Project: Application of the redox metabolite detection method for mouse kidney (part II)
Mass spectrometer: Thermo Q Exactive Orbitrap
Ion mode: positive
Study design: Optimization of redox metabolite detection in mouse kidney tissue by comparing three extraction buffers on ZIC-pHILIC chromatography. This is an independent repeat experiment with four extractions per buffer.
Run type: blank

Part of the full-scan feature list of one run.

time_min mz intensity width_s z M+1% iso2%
9.03 196.105 2.7e4 22 - - -
9.03 493.407 2.3e4 22 - - -
9.03 202.144 2.2e4 19 - - -
9.03 165.113 2.2e4 22 - - -
9.03 426.841 1.9e4 10 - - -
9.05 759.221 3.0e4 75 - - -
9.05 300.201 2.9e4 16 - - -
9.05 165.055 2.3e4 43 - - -
9.05 221.117 2.2e4 19 - - -
9.08 187.096 2.3e4 10 - - -
9.08 184.133 2.2e4 7 - - -
9.08 125.060 2.1e4 16 - - -
9.10 123.080 3.0e4 13 - - -
9.10 359.196 2.6e4 25 - - -
9.10 182.009 1.9e4 18 - - -
9.10 306.263 1.8e4 12 - - -
9.13 74.060 2.6e4 48 - - -
9.13 303.903 2.6e4 91 - - -
9.15 365.105 2.8e4 22 - - -
9.15 260.149 2.5e4 22 - - -
9.15 252.144 2.4e4 36 - - -
9.15 135.044 2.2e4 12 - - -
9.18 224.164 1.9e4 9 - - -
9.20 118.068 3.0e4 131 - - -
9.20 203.955 2.8e4 33 - - -
9.20 378.867 2.7e4 72 - - -
9.20 449.366 2.5e4 15 - - -
9.23 142.134 3.2e4 36 - - -
9.23 424.363 3.1e4 60 - - -
9.23 439.220 2.7e4 31 - - -
9.23 147.162 2.3e4 12 - - -
9.28 313.175 3.1e4 12 - - -
9.28 288.253 2.5e4 54 - - -
9.28 251.164 2.0e4 15 - - -
9.30 343.895 2.7e4 72 - - -
9.30 142.086 2.7e4 24 - - -
9.30 240.918 2.5e4 22 - - -
9.30 164.067 2.4e4 31 - - -
9.30 121.040 2.3e4 19 - - -
9.30 277.095 2.0e4 10 - - -
9.30 289.273 1.9e4 18 - - -
9.33 124.041 2.7e4 34 - - -
9.35 215.164 3.4e4 122 - - -
9.35 96.081 2.9e4 15 - - -
9.35 420.893 2.8e4 39 - - -
9.35 165.091 2.8e4 22 - - -
9.35 243.936 2.5e4 19 - - -
9.35 149.013 2.4e4 16 - - -
9.35 115.112 1.9e4 21 - - -
9.38 302.880 2.6e4 19 - - -
9.38 158.081 2.6e4 16 - - -
9.38 251.046 2.3e4 33 - - -
9.38 145.133 2.3e4 15 - - -
9.40 126.066 3.1e4 18 - - -
9.40 324.216 2.9e4 12 - - -
9.40 257.153 2.9e4 10 - - -
9.40 174.112 2.8e4 121 - - -
9.43 203.143 2.9e4 93 - - -
9.43 114.111 2.4e4 22 - - -
9.43 129.102 1.9e4 13 - - -
9.45 300.201 3.1e4 21 - - -
9.45 290.268 3.0e4 88 - - -
9.45 260.149 2.7e4 7 - - -
9.45 124.112 2.6e4 37 - - -
9.45 195.138 2.5e4 21 - - -
9.45 445.120 2.4e4 13 - - -
9.48 468.389 2.8e4 36 - - -
9.48 145.122 2.3e4 42 - - -
9.50 414.849 3.1e4 82 - - -
9.50 343.895 2.8e4 45 - - -
9.50 87.092 2.1e4 13 - - -
9.53 418.859 2.7e4 13 - - -
9.53 314.146 2.7e4 49 - - -
9.53 380.337 2.7e4 19 - - -
9.53 236.073 2.4e4 21 - - -
9.53 262.165 2.3e4 13 - - -
9.53 142.086 2.2e4 12 - - -
9.53 320.890 2.2e4 12 - - -
9.53 184.133 2.1e4 15 - - -
9.53 187.133 1.8e4 13 - - -
9.55 363.924 2.7e4 7 - - -
9.55 573.491 2.6e4 37 - - -
9.55 550.217 2.6e4 43 - - -
9.58 116.071 3.3e4 186 - - -
9.58 242.914 2.2e4 12 - - -
9.60 336.310 3.0e4 15 - - -
9.60 195.974 2.9e4 9 - - -
9.60 243.936 2.3e4 18 - - -
9.60 375.937 2.2e4 19 - - -
9.63 122.096 3.2e4 80 - - -
9.63 147.162 2.6e4 12 - - -
9.63 166.144 2.3e4 27 - - -
9.63 125.060 2.1e4 18 - - -
9.65 332.185 3.3e4 21 - - -
9.65 260.149 2.5e4 24 - - -
9.65 242.175 2.5e4 9 - - -
9.68 130.050 2.7e4 15 - - -
9.70 256.175 2.9e4 44 - - -
9.70 117.139 2.4e4 16 - - -
9.70 539.163 2.1e4 9 - - -
9.73 137.096 2.9e4 28 - - -
9.73 202.144 2.7e4 18 - - -
9.73 208.169 2.5e4 21 - - -
9.73 444.894 2.5e4 34 - - -
9.73 224.185 2.3e4 22 - - -
9.73 288.253 2.2e4 19 - - -
9.73 320.890 2.2e4 6 - - -
9.73 759.221 2.0e4 7 - - -
9.75 422.337 2.7e4 9 - - -
9.75 388.342 2.2e4 7 - - -
9.75 312.228 2.2e4 34 - - -
9.75 431.384 2.1e4 16 - - -
9.75 188.941 2.1e4 24 - - -
9.75 404.236 2.0e4 7 - - -
9.78 221.153 3.0e4 37 - - -
9.78 210.112 2.9e4 43 - - -
9.78 314.886 2.6e4 22 - - -
9.78 452.880 2.3e4 10 - - -
9.80 324.859 2.8e4 33 - - -
9.80 126.053 2.7e4 7 - - -
9.80 327.252 2.4e4 13 - - -
9.80 196.105 2.4e4 18 - - -
9.80 168.149 2.2e4 24 - - -
9.80 302.880 2.1e4 29 - - -
9.80 159.065 2.1e4 12 - - -
9.80 229.216 2.1e4 9 - - -
9.80 182.009 1.8e4 12 - - -
9.83 439.220 2.8e4 28 - - -
9.83 131.086 2.7e4 18 - - -
9.83 184.133 2.7e4 18 - - -
9.83 137.984 2.5e4 57 - - -
9.83 221.074 2.4e4 10 - - -
9.85 247.226 2.0e4 24 - - -
9.88 124.112 3.2e4 19 - - -
9.88 165.113 3.2e4 9 - - -
9.88 112.095 3.1e4 10 - - -
9.88 138.091 3.1e4 50 - - -
9.88 164.067 2.8e4 42 - - -
9.88 313.175 2.8e4 11 - - -
9.88 245.222 2.6e4 47 - - -
9.88 145.133 2.5e4 10 - - -
9.88 218.139 2.1e4 6 - - -
9.88 358.201 2.0e4 9 - - -
9.90 380.874 3.2e4 19 - - -
9.90 290.884 3.2e4 123 - - -
9.90 112.112 3.2e4 87 - - -
9.90 181.122 3.0e4 18 - - -
9.90 240.918 2.6e4 27 - - -
9.90 456.845 2.5e4 74 - - -
9.90 208.133 2.2e4 10 - - -
9.90 158.081 2.2e4 19 - - -
9.90 204.123 2.1e4 15 - - -
9.93 499.205 3.4e4 131 - - -
9.93 126.103 2.9e4 15 - - -
9.93 129.102 2.8e4 28 - - -
9.93 330.336 2.8e4 54 - - -
9.93 359.196 2.8e4 28 - - -
9.93 193.122 2.7e4 16 - - -
9.93 78.956 2.5e4 7 - - -
9.93 550.217 2.5e4 9 - - -
9.93 448.349 2.2e4 22 - - -
9.95 203.955 3.3e4 25 - - -
9.95 281.921 3.3e4 47 - - -
9.95 143.154 3.0e4 45 - - -
9.95 198.160 3.0e4 40 - - -
9.95 96.081 3.0e4 30 - - -
9.95 221.117 2.5e4 22 - - -
9.95 91.054 2.2e4 12 - - -
9.95 252.928 2.1e4 10 - - -
9.95 367.295 2.1e4 12 - - -
9.98 535.264 2.0e4 9 - - -
10.00 98.096 3.1e4 38 - - -
10.00 405.300 2.3e4 13 - - -
10.04 75.093 2.6e4 27 - - -
10.04 336.310 2.4e4 18 - - -
10.11 125.107 2.9e4 17 - - -
10.11 158.986 2.9e4 22 - - -
10.11 438.378 2.8e4 17 - - -
10.11 233.967 2.2e4 9 - - -
10.15 478.827 3.2e4 75 - - -
10.15 145.122 2.9e4 9 - - -
10.15 403.305 2.6e4 9 - - -
10.15 234.134 2.3e4 9 - - -
10.18 156.102 3.4e4 81 - - -
10.18 332.005 3.2e4 13 - - -
10.18 482.837 3.0e4 9 - - -
10.18 145.170 2.2e4 9 - - -
10.18 116.053 2.1e4 9 - - -
10.22 187.144 2.9e4 17 - - -
10.22 332.999 2.8e4 13 - - -
10.22 189.123 2.7e4 9 - - -
10.22 147.162 2.4e4 17 - - -
10.22 283.165 2.1e4 11 - - -
10.22 339.131 2.0e4 11 - - -
10.26 290.884 2.7e4 15 - - -
10.26 417.238 2.6e4 11 - - -
10.26 499.205 2.5e4 11 - - -
10.29 137.060 2.7e4 11 - - -
10.33 198.160 3.4e4 9 - - -
10.33 332.162 2.8e4 11 - - -
10.33 116.071 2.5e4 17 - - -
10.33 327.078 2.4e4 11 - - -
10.37 186.185 3.3e4 24 - - -
10.37 180.102 3.2e4 13 - - -
10.37 116.053 2.8e4 26 - - -
10.37 313.175 2.8e4 11 - - -
10.37 324.859 2.4e4 11 - - -
10.37 234.134 2.1e4 13 - - -
10.37 239.127 2.1e4 13 - - -
10.40 139.075 3.2e4 11 - - -
10.40 221.153 3.1e4 24 - - -
10.40 323.909 3.1e4 17 - - -
10.40 166.097 3.0e4 26 - - -
10.40 138.091 3.0e4 9 - - -
10.40 168.138 2.9e4 15 - - -
10.40 378.867 2.6e4 11 - - -
10.44 404.859 3.3e4 13 - - -
10.44 115.095 3.1e4 15 - - -
10.44 252.123 2.9e4 35 - - -
10.44 263.910 2.9e4 13 - - -
10.44 185.117 2.7e4 20 - - -
10.44 195.974 2.6e4 9 - - -
10.44 245.222 2.5e4 22 - - -
10.44 369.428 2.5e4 26 - - -
10.44 482.836 2.4e4 11 - - -
10.44 189.123 2.4e4 22 - - -
10.44 229.216 2.3e4 9 - - -
10.47 183.138 3.2e4 39 - - -
10.47 478.827 2.9e4 15 - - -
10.47 98.984 2.7e4 35 - - -
10.47 200.128 2.6e4 15 - - -
10.51 220.177 3.0e4 17 - - -
10.55 438.378 3.3e4 11 - - -
10.55 208.169 2.6e4 9 - - -
10.58 215.164 3.2e4 54 - - -
10.58 281.921 3.0e4 22 - - -
10.58 233.967 2.9e4 9 - - -
10.58 456.844 2.8e4 20 - - -
10.58 220.182 2.6e4 13 - - -
10.58 122.096 2.1e4 13 - - -
10.62 168.138 3.3e4 26 - - -
10.62 327.078 3.2e4 17 - - -
10.62 130.086 3.0e4 26 - - -
10.62 112.112 2.8e4 17 - - -
10.66 488.358 3.2e4 26 - - -
10.66 414.849 3.1e4 26 - - -
10.66 437.345 3.0e4 22 - - -
10.66 203.955 3.0e4 15 - - -
10.66 187.144 2.9e4 11 - - -
10.66 198.001 2.9e4 13 - - -
10.66 290.268 2.7e4 15 - - -
10.66 147.162 2.3e4 11 - - -
10.69 163.112 3.4e4 39 - - -
10.69 417.238 3.3e4 33 - - -
10.69 202.144 3.0e4 13 - - -
10.69 137.060 2.7e4 22 - - -
10.69 128.071 2.4e4 11 - - -
10.73 184.920 3.2e4 11 - - -
10.73 332.999 3.1e4 15 - - -
10.73 229.235 3.0e4 39 - - -
10.73 476.198 2.5e4 28 - - -
10.73 131.085 2.4e4 17 - - -
10.73 237.169 1.9e4 9 - - -
10.77 166.097 3.4e4 22 - - -
10.77 380.900 3.1e4 11 - - -
10.77 285.200 2.9e4 20 - - -
10.77 121.101 2.7e4 11 - - -
10.77 342.170 2.7e4 24 - - -
10.77 550.217 2.6e4 17 - - -
10.77 171.959 2.0e4 9 - - -
10.80 532.384 3.4e4 46 - - -
10.80 685.203 3.3e4 17 - - -
10.80 209.165 2.8e4 17 - - -
10.80 164.930 2.2e4 11 - - -
10.84 149.060 3.4e4 37 - - -
10.84 239.128 3.3e4 13 - - -
10.84 375.937 3.0e4 11 - - -
10.84 100.039 2.7e4 9 - - -
10.84 203.143 2.6e4 11 - - -
10.84 311.944 2.0e4 11 - - -
10.87 183.101 3.3e4 9 - - -
10.87 576.410 3.0e4 11 - - -
10.87 123.080 2.6e4 9 - - -
10.91 415.211 3.4e4 13 - - -
10.91 343.895 2.7e4 9 - - -
10.91 217.191 2.3e4 13 - - -
10.91 125.107 2.2e4 13 - - -
10.95 452.880 3.0e4 20 - - -
10.95 339.131 2.9e4 39 - - -
10.95 323.909 2.9e4 17 - - -
10.95 297.058 2.8e4 37 - - -
10.95 175.112 2.4e4 11 - - -
10.95 150.027 1.9e4 9 - - -
10.98 129.091 3.3e4 57 - - -
10.98 137.984 3.2e4 24 - - -
10.98 404.859 3.2e4 24 - - -
10.98 256.175 2.9e4 26 - - -
10.98 478.827 2.8e4 17 - - -
10.98 114.111 2.2e4 11 - - -
10.98 620.436 2.1e4 11 - - -
10.98 147.162 2.0e4 11 - - -
11.02 220.177 3.2e4 54 - - -
11.02 280.104 3.2e4 48 - - -
11.02 256.263 3.2e4 57 - - -
11.02 424.865 3.2e4 24 - - -
11.02 187.144 3.0e4 31 - - -
11.02 189.123 2.6e4 9 - - -
11.02 354.285 2.5e4 13 - - -
11.02 418.893 2.4e4 9 - - -
11.02 413.266 2.1e4 9 - - -
11.06 456.844 2.9e4 11 - - -
11.06 438.378 2.8e4 11 - - -
11.06 145.122 2.2e4 17 - - -
11.09 170.925 3.2e4 35 - - -
11.09 488.358 2.8e4 15 - - -
11.09 149.060 2.5e4 11 - - -
11.13 118.068 3.1e4 26 - - -
11.16 292.908 3.3e4 26 - - -
11.16 465.376 3.1e4 11 - - -
11.16 480.821 2.7e4 9 - - -
11.16 342.170 2.6e4 9 - - -
11.16 576.410 2.6e4 15 - - -
11.16 448.349 2.6e4 9 - - -
11.20 414.849 2.9e4 33 - - -
11.20 209.165 2.9e4 31 - - -
11.20 342.873 2.9e4 11 - - -
11.20 128.071 2.8e4 15 - - -
11.20 181.122 2.4e4 11 - - -
11.20 612.182 2.4e4 11 - - -
11.20 364.136 2.3e4 9 - - -
11.24 290.884 3.2e4 24 - - -
11.24 168.138 3.1e4 17 - - -
11.24 284.149 3.1e4 50 - - -
11.24 312.167 3.0e4 30 - - -
11.24 343.895 3.0e4 15 - - -
11.24 432.238 3.0e4 9 - - -
11.24 208.133 2.8e4 11 - - -
11.24 438.379 2.7e4 9 - - -
11.24 137.096 2.7e4 13 - - -
11.24 189.148 2.7e4 15 - - -
11.24 195.138 2.4e4 11 - - -
11.27 229.235 2.8e4 11 - - -
11.31 182.190 3.3e4 102 - - -
11.31 401.887 3.0e4 15 - - -
11.35 168.123 3.1e4 28 - - -
11.35 378.901 3.1e4 17 - - -
11.35 221.153 2.9e4 28 - - -
11.35 142.086 2.6e4 13 - - -
11.38 117.102 3.2e4 41 - - -
11.38 137.984 3.0e4 41 - - -
11.38 102.091 2.9e4 15 - - -
11.38 163.112 2.1e4 9 - - -
11.42 116.053 2.8e4 9 - - -
11.42 488.358 2.5e4 9 - - -
11.42 121.065 2.4e4 11 - - -
11.46 129.091 3.1e4 15 - - -
11.46 413.266 2.5e4 9 - - -
11.49 300.885 3.1e4 13 - - -
11.49 193.122 2.9e4 9 - - -
11.49 448.290 2.9e4 15 - - -
11.49 342.169 2.7e4 28 - - -
11.53 415.211 3.3e4 30 - - -
11.53 186.185 3.3e4 22 - - -
11.53 156.149 3.2e4 13 - - -
11.53 164.930 3.1e4 44 - - -
11.53 197.008 2.9e4 11 - - -
11.53 173.137 2.9e4 15 - - -
11.53 260.149 2.9e4 9 - - -
11.53 263.910 2.8e4 11 - - -
11.53 327.078 2.8e4 31 - - -
11.53 130.086 2.8e4 52 - - -
11.53 256.263 2.6e4 15 - - -
11.53 243.936 2.5e4 15 - - -
11.53 268.103 2.3e4 9 - - -
11.53 212.212 2.3e4 9 - - -
11.53 526.431 2.0e4 11 - - -
11.56 437.345 2.8e4 33 - - -
11.56 550.217 2.7e4 9 - - -
11.56 352.921 2.3e4 9 - - -
11.56 129.102 2.2e4 11 - - -
11.56 123.080 1.9e4 13 - - -
11.60 332.185 3.1e4 22 - - -
11.60 285.200 3.0e4 33 - - -
11.60 758.220 2.4e4 9 - - -
11.60 172.958 2.3e4 13 - - -
11.64 183.138 3.4e4 17 - - -
11.67 375.937 3.1e4 13 - - -
11.67 256.175 3.0e4 11 - - -
11.67 121.966 2.6e4 13 - - -
11.67 330.336 2.6e4 11 - - -
11.67 164.067 2.1e4 13 - - -
11.71 180.102 2.4e4 9 - - -
11.71 317.191 2.3e4 11 - - -
11.71 418.859 2.2e4 13 - - -
11.75 332.999 3.3e4 20 - - -
11.75 116.053 3.1e4 11 - - -
11.75 300.201 2.9e4 28 - - -
11.75 403.305 2.7e4 13 - - -
11.75 174.112 2.5e4 24 - - -
11.75 308.279 2.4e4 24 - - -
